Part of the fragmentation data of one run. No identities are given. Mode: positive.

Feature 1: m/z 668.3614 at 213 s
#m/z	Intensität
129.104	29
147.080	13
195.075	29
212.102	41
229.155	100
244.134	18
245.729	13
326.166	16
332.665	13
440.251	40
441.246	23
442.302	13
604.259	12
651.322	17

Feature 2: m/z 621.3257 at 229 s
#m/z	Intensität
86.097	38
120.082	51
129.101	100
219.081	50
263.108	56
272.162	33
320.128	68
321.128	31
331.960	32
359.139	44
405.214	32
462.248	35
477.986	62
540.008	74

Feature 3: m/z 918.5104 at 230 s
#m/z	Intensität
101.075	54
185.171	51
244.102	100
279.181	71
328.113	52
355.070	82
429.249	67
443.227	75
587.312	53
588.397	54
674.327	51
706.393	51
787.391	52
918.515	61

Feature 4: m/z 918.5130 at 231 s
#m/z	Intensität
185.176	80
279.138	80
339.132	100
373.220	93
383.870	84
457.999	76
495.182	76
510.920	89
543.949	75
656.318	96
669.365	98
698.769	88
831.360	76
847.584	83

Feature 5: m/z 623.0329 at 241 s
#m/z	Intensität
120.080	30
136.075	33
217.074	24
217.140	31
245.130	37
263.137	42
352.942	27
360.188	22
393.966	24
475.999	27
508.299	22
540.001	76
558.018	35
623.029	100

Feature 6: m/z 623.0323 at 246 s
#m/z	Intensität
120.080	34
193.101	26
206.973	21
310.998	20
329.963	30
351.960	27
443.252	19
455.996	21
475.997	44
477.993	47
539.240	21
540.010	63
558.017	41
623.026	100

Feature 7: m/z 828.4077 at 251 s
#m/z	Intensität
86.101	25
130.071	20
201.155	24
240.137	19
242.193	27
245.189	100
246.192	50
248.231	25
300.670	21
344.262	23
389.091	20
434.113	22
550.272	22
697.292	22

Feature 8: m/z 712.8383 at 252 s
#m/z	Intensität
84.049	17
130.067	17
165.055	22
167.083	26
182.082	20
266.151	24
281.150	20
282.158	22
284.163	30
285.162	20
465.238	100
466.226	26
564.304	30
658.291	21

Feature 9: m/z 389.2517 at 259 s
#m/z	Intensität
84.084	17
101.942	14
129.112	14
149.022	23
183.059	14
184.169	12
190.961	13
224.148	17
239.072	13
255.160	13
260.204	13
285.685	17
286.936	12
389.254	100

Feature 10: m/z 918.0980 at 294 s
#m/z	Intensität
86.110	48
136.076	100
165.056	51
166.089	57
183.088	49
187.113	70
242.125	52
247.108	52
270.184	51
302.130	50
568.689	53
672.330	57
827.415	48
833.872	48

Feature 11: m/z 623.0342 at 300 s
#m/z	Intensität
143.126	21
207.987	20
302.112	18
393.987	20
394.047	19
413.981	23
415.985	23
455.990	23
457.980	24
477.994	21
540.002	60
540.095	27
621.463	17
623.030	100

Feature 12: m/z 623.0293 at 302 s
#m/z	Intensität
125.991	24
149.007	26
206.969	24
217.128	23
227.017	22
289.948	31
353.005	23
391.972	37
409.788	25
455.980	29
494.019	24
540.004	94
558.018	28
623.036	100

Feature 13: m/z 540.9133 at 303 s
#m/z	Intensität
153.003	18
200.957	16
202.957	18
210.070	25
352.950	34
353.952	12
354.947	59
356.956	14
379.036	37
380.040	31
381.032	100
382.036	16
538.919	14
540.913	46

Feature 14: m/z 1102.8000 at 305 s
#m/z	Intensität
163.060	7
540.912	28
540.985	7
541.919	18
542.908	47
543.913	28
560.900	50
561.903	21
562.896	100
563.896	25
564.895	55
565.898	19
566.889	9
583.915	7

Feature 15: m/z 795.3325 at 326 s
#m/z	Intensität
159.087	12
243.168	8
324.207	10
334.833	9
378.163	9
407.301	12
409.161	100
409.222	11
410.165	40
412.178	9
419.022	11
485.087	9
509.097	10
606.745	8

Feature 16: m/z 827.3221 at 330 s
#m/z	Intensität
105.911	12
142.046	11
164.926	10
266.160	11
390.955	12
425.157	100
426.159	30
427.164	17
517.242	10
518.301	10
521.646	10
608.866	11
618.928	10
684.933	10

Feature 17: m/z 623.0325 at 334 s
#m/z	Intensität
194.113	20
206.973	19
228.965	22
289.942	20
290.933	24
351.964	20
393.973	44
413.979	23
477.993	24
540.004	59
540.994	28
558.022	26
621.420	73
623.033	100

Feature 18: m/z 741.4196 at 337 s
#m/z	Intensität
138.052	6
187.113	7
191.104	6
285.000	7
308.968	6
341.732	6
354.112	6
356.168	6
404.961	6
409.161	100
409.213	11
410.110	6
410.164	41
590.105	7

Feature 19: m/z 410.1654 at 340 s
#m/z	Intensität
90.103	11
105.071	10
119.094	8
129.067	12
145.028	9
165.015	13
184.101	10
210.102	10
219.029	10
271.175	9
289.104	9
334.753	8
361.753	8
410.164	100

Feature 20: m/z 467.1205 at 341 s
#m/z	Intensität
102.090	15
122.056	11
123.094	11
135.067	11
178.099	15
202.112	12
206.962	11
224.032	16
225.176	13
271.198	15
379.231	11
409.163	100
410.161	24
411.162	12

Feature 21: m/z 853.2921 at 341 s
#m/z	Intensität
118.089	17
130.074	13
235.048	14
267.122	12
328.761	12
409.161	100
410.169	36
467.117	12
469.178	11
471.070	11
582.779	11
683.000	12
695.043	14
807.999	13

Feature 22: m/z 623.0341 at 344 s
#m/z	Intensität
168.004	28
171.065	34
175.032	32
245.085	28
268.924	27
289.948	28
409.169	36
415.995	35
423.068	28
455.986	58
483.110	29
540.005	100
558.005	28
623.035	95

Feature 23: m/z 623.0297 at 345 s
#m/z	Intensität
190.999	33
290.927	29
311.938	29
329.959	60
331.966	43
393.975	30
409.159	100
421.438	35
455.983	37
477.983	61
540.005	56
541.011	31
619.411	28
623.031	34

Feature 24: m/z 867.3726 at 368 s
#m/z	Intensität
437.196	14
450.256	3
453.168	100
454.170	29
455.166	21
456.169	4

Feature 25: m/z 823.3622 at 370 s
#m/z	Intensität
86.093	8
131.000	7
159.930	6
184.077	8
317.183	7
387.888	7
437.192	100
437.260	9
438.196	23
439.193	11
440.902	6
586.599	6
697.129	6
808.845	7

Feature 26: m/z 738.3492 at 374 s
#m/z	Intensität
153.063	8
184.069	8
279.819	8
291.215	8
324.154	10
354.936	8
409.197	10
414.882	8
437.193	100
438.197	22
438.656	9
484.116	9
607.019	7
611.956	8

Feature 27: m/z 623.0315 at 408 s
#m/z	Intensität
95.089	37
105.997	34
185.076	32
192.960	42
247.928	29
260.176	33
290.923	31
351.963	31
455.989	87
477.986	43
540.009	42
558.021	76
621.419	46
623.036	100

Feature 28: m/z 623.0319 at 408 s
#m/z	Intensität
232.913	39
290.928	74
296.192	39
324.751	44
351.955	44
404.845	38
414.000	42
415.981	41
452.164	43
536.902	38
540.004	88
541.016	46
558.023	100
623.029	85

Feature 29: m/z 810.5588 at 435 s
#m/z	Intensität
133.092	16
164.934	15
184.075	100
185.075	15
206.913	19
219.144	14
247.205	16
291.242	16
297.157	18
366.136	19
423.305	17
531.398	16
632.384	19
684.861	16

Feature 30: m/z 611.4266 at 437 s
#m/z	Intensität
138.055	16
141.164	11
174.034	9
179.068	11
184.076	22
204.081	9
237.216	10
317.207	100
318.220	28
377.174	9
438.381	10
469.346	10
487.282	9
608.474	10

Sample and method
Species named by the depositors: Homo sapiens
Instrument: maXis
Preparation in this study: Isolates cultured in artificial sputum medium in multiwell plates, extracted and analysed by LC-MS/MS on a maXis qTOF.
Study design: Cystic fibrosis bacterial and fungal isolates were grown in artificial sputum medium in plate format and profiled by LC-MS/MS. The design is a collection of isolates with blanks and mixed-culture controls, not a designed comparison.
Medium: artificial sputum medium
Material: culture
Study: CF Strains ASM Media
